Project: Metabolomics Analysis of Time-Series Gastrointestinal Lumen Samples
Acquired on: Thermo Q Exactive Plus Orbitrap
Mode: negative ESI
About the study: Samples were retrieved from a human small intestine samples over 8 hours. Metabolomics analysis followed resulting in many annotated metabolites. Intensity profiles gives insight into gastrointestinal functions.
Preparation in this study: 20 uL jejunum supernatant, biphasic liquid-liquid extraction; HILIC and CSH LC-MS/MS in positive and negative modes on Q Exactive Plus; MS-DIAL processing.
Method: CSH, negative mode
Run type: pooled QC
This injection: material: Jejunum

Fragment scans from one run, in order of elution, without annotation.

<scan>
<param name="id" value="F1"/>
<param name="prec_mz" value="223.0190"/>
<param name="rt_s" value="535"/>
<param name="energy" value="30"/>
<masses>99.0047 141.0154 141.0505</masses>
<heights>5 100 3</heights>
</scan>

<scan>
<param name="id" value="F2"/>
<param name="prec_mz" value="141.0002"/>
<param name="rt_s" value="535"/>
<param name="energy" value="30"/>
<masses>70.2959 77.5307 126.6961</masses>
<heights>100 98 99</heights>
</scan>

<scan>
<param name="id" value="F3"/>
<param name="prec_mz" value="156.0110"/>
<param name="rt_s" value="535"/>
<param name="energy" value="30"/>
<masses>78.9720 79.9797 92.0490 156.0110</masses>
<heights>2 4 48 100</heights>
</scan>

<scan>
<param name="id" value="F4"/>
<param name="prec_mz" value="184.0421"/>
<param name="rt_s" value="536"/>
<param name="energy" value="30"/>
<masses>76.9683 94.9789 166.0314 182.0262 184.0422</masses>
<heights>4 4 10 1 100</heights>
</scan>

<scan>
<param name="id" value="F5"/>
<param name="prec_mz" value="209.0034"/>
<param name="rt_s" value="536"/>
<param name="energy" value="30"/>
<masses>76.9686 126.9996 141.0043 141.0159 154.9467 166.9816 172.9572 191.0562</masses>
<heights>4 100 4 16 3 4 3 6</heights>
</scan>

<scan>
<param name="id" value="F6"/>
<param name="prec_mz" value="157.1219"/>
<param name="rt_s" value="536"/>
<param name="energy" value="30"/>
<masses>75.0072 89.0226 93.0520 98.9375 113.0953 113.9246 114.9322 139.0767 157.1218</masses>
<heights>20 9 7 18 4 78 3 2 100</heights>
</scan>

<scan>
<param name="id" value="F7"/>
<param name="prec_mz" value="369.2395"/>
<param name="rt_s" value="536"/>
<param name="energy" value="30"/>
<masses>75.6089 102.4324 105.6690 109.6523 145.2529 218.9482 276.5799 367.6122</masses>
<heights>70 65 100 64 85 82 78 70</heights>
</scan>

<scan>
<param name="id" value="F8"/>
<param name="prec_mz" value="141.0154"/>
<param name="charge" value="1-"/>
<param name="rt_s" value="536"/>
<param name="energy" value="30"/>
<masses>85.9670 118.0441</masses>
<heights>100 95</heights>
</scan>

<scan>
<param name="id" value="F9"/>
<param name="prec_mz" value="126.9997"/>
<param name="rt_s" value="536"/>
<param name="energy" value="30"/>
<masses>78.4597 83.4988 107.5371</masses>
<heights>92 95 100</heights>
</scan>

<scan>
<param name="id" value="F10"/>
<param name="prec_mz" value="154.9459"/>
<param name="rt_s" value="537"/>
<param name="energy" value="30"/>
<masses>72.9915 73.0278 83.1068 154.9459</masses>
<heights>12 2 1 100</heights>
</scan>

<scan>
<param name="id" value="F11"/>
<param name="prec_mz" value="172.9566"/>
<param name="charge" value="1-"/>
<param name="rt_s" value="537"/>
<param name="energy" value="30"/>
<masses>154.9458 172.9565</masses>
<heights>100 20</heights>
</scan>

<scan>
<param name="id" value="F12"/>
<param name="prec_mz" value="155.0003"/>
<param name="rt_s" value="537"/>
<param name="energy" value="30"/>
<masses>72.9915 73.0279 99.1135</masses>
<heights>100 11 10</heights>
</scan>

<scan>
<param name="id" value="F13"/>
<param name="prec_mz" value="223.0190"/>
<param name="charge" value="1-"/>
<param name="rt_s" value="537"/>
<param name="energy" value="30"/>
<masses>99.0050 141.0154</masses>
<heights>5 100</heights>
</scan>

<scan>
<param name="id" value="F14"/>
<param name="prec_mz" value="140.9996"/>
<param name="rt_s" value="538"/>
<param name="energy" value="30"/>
<masses>75.3181 75.9199</masses>
<heights>97 100</heights>
</scan>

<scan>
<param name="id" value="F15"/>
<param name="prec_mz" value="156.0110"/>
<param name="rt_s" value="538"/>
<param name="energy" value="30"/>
<masses>78.9717 79.9795 92.0490 156.0110</masses>
<heights>3 2 46 100</heights>
</scan>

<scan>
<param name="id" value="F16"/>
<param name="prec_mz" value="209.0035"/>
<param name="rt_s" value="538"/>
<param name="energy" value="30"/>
<masses>97.1152 121.1069 126.9997 127.0364 141.0154 154.9451 166.9816 184.0081 191.0558</masses>
<heights>3 3 100 5 20 3 5 3 3</heights>
</scan>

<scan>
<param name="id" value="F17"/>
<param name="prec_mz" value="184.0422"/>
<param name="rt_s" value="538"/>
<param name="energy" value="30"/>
<masses>76.9683 94.9788 166.0319 182.0265 184.0422</masses>
<heights>5 4 10 2 100</heights>
</scan>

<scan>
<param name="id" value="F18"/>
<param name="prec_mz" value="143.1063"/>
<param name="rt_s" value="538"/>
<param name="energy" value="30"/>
<masses>105.2439 143.1068</masses>
<heights>23 100</heights>
</scan>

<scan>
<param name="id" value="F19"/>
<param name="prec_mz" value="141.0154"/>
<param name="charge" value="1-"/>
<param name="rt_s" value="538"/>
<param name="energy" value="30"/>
<masses>74.0355 75.9850 88.7275 98.7901</masses>
<heights>88 90 100 94</heights>
</scan>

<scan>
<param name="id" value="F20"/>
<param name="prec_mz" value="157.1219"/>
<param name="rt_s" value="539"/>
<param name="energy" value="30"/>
<masses>75.0070 89.0228 93.0522 98.9377 113.0959 113.9248 114.9318 157.1218</masses>
<heights>16 10 7 17 3 70 3 100</heights>
</scan>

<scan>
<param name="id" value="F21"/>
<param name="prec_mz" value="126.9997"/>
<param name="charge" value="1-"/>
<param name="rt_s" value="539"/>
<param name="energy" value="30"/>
<masses>86.0401 99.6476</masses>
<heights>93 100</heights>
</scan>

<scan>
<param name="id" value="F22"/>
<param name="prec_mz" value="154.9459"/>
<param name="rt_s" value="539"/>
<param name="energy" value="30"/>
<masses>72.9916 73.0279 90.0497 92.0487 111.8766 154.9459</masses>
<heights>10 2 1 1 1 100</heights>
</scan>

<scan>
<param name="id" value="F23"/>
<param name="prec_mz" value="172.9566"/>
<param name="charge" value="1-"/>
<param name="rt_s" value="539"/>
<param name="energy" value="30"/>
<masses>76.9684 154.9459 172.9565</masses>
<heights>2 100 19</heights>
</scan>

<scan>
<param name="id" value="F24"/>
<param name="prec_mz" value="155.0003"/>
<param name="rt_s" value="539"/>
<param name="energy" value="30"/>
<masses>72.9914 73.0279 103.1168 131.0922</masses>
<heights>100 10 9 9</heights>
</scan>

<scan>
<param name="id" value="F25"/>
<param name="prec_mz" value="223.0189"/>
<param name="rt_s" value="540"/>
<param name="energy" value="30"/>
<masses>99.0046 141.0154</masses>
<heights>5 100</heights>
</scan>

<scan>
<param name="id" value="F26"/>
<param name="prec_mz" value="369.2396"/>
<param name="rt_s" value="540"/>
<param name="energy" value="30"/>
<masses>91.8172 111.8483 169.1378 199.4048 199.4240 224.0929</masses>
<heights>42 45 44 100 64 49</heights>
</scan>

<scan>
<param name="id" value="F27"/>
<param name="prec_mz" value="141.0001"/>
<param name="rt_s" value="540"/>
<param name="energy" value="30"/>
<masses>72.3179 74.3888 82.8262 102.6894 136.8857</masses>
<heights>91 91 100 93 85</heights>
</scan>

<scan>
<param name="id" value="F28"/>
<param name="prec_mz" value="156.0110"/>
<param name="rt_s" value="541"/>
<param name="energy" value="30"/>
<masses>79.9796 92.0490 156.0110</masses>
<heights>4 49 100</heights>
</scan>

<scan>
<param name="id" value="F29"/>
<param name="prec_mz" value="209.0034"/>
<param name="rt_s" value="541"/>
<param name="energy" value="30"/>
<masses>71.0982 76.9685 84.9892 90.8729 126.9998 141.0151</masses>
<heights>3 5 5 3 100 24</heights>
</scan>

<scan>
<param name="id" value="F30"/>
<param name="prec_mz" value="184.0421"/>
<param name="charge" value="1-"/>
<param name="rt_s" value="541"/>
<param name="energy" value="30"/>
<masses>76.9684 94.9791 121.8906 134.8778 160.1662 166.0312 182.0261 184.0422</masses>
<heights>5 4 1 1 1 9 1 100</heights>
</scan>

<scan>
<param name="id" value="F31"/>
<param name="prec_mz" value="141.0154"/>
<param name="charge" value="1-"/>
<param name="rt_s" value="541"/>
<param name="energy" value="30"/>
<masses>88.4022 93.7707 115.7628</masses>
<heights>90 100 94</heights>
</scan>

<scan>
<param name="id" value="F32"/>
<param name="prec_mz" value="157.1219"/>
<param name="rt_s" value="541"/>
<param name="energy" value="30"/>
<masses>72.9923 75.0071 89.0228 93.0527 98.9377 113.0957 113.9247 157.1219</masses>
<heights>2 20 5 9 14 4 80 100</heights>
</scan>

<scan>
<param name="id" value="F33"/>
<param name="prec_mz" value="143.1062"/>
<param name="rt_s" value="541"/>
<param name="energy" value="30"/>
<masses>100.1829 136.7552 143.1063</masses>
<heights>20 20 100</heights>
</scan>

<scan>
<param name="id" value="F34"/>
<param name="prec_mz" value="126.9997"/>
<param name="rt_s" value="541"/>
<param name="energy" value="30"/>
<masses>74.1156</masses>
<heights>100</heights>
</scan>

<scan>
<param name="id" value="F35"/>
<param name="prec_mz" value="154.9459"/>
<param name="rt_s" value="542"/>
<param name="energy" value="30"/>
<masses>72.9915 73.0280 154.9459</masses>
<heights>12 1 100</heights>
</scan>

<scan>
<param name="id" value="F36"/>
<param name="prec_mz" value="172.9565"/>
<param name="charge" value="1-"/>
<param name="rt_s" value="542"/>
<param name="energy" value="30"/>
<masses>76.9684 154.9458 172.9565</masses>
<heights>2 100 20</heights>
</scan>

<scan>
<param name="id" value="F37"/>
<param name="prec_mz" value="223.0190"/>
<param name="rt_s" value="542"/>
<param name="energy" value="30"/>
<masses>99.0047 141.0154</masses>
<heights>6 100</heights>
</scan>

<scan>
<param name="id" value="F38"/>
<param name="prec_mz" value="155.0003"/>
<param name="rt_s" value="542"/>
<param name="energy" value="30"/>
<masses>72.9915 73.0281 100.0824</masses>
<heights>100 9 9</heights>
</scan>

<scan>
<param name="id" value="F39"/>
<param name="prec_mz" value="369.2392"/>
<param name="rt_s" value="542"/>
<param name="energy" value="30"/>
<masses>132.1444 169.9636 177.8090 203.0321 254.9055 293.7869 338.2808</masses>
<heights>64 70 62 100 80 74 79</heights>
</scan>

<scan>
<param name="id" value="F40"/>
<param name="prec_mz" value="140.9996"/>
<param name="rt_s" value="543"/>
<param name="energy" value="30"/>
<masses>76.1967 83.2935 120.3510 123.5231</masses>
<heights>94 79 100 88</heights>
</scan>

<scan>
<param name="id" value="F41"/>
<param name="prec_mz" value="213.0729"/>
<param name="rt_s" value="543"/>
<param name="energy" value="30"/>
<masses>92.0490 93.0524 136.0423 137.0457 141.0000 142.0034 147.0996 148.1112 149.1151 156.0109 157.0144</masses>
<heights>15 18 13 9 14 19 49 5 100 10 15</heights>
</scan>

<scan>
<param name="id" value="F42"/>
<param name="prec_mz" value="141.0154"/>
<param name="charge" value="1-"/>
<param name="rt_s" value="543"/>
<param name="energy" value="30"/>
<masses>83.8617 89.7241 95.8537 131.2469</masses>
<heights>87 84 100 85</heights>
</scan>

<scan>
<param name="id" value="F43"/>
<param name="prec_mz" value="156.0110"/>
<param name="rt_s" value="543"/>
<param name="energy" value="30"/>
<masses>78.9717 79.9795 92.0490 156.0110</masses>
<heights>1 4 45 100</heights>
</scan>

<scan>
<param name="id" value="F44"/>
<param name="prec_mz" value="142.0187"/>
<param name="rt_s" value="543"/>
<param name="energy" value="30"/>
<masses>87.4777 87.5082 88.6796 124.3847 126.6115 134.9813</masses>
<heights>72 94 74 78 81 100</heights>
</scan>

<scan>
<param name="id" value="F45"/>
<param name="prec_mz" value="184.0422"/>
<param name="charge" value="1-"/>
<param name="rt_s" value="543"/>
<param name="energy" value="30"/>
<masses>76.9684 92.0375 94.9790 166.0313 182.0266 184.0421</masses>
<heights>6 1 4 9 1 100</heights>
</scan>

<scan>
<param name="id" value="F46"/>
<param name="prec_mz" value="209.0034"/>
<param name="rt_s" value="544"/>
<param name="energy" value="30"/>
<masses>94.9788 126.9996 141.0155 166.9825</masses>
<heights>3 100 21 6</heights>
</scan>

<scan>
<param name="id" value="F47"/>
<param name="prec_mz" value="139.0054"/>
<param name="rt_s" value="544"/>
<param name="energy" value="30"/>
<masses>85.1223 96.9585 135.3189 139.0051</masses>
<heights>4 100 3 34</heights>
</scan>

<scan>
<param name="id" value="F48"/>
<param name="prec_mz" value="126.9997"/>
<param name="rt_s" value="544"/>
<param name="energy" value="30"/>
<masses>74.2700 76.5004 84.3292</masses>
<heights>99 100 95</heights>
</scan>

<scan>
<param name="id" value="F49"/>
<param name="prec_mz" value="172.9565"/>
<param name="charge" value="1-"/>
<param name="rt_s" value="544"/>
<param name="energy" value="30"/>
<masses>76.9685 154.9458 172.9565</masses>
<heights>2 100 20</heights>
</scan>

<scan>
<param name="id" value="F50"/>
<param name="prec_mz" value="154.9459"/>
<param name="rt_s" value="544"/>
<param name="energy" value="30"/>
<masses>72.9916 73.0278 133.9021 154.9459</masses>
<heights>14 1 1 100</heights>
</scan>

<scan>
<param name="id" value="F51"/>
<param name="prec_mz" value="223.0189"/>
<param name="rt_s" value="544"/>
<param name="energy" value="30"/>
<masses>99.0046 141.0154</masses>
<heights>5 100</heights>
</scan>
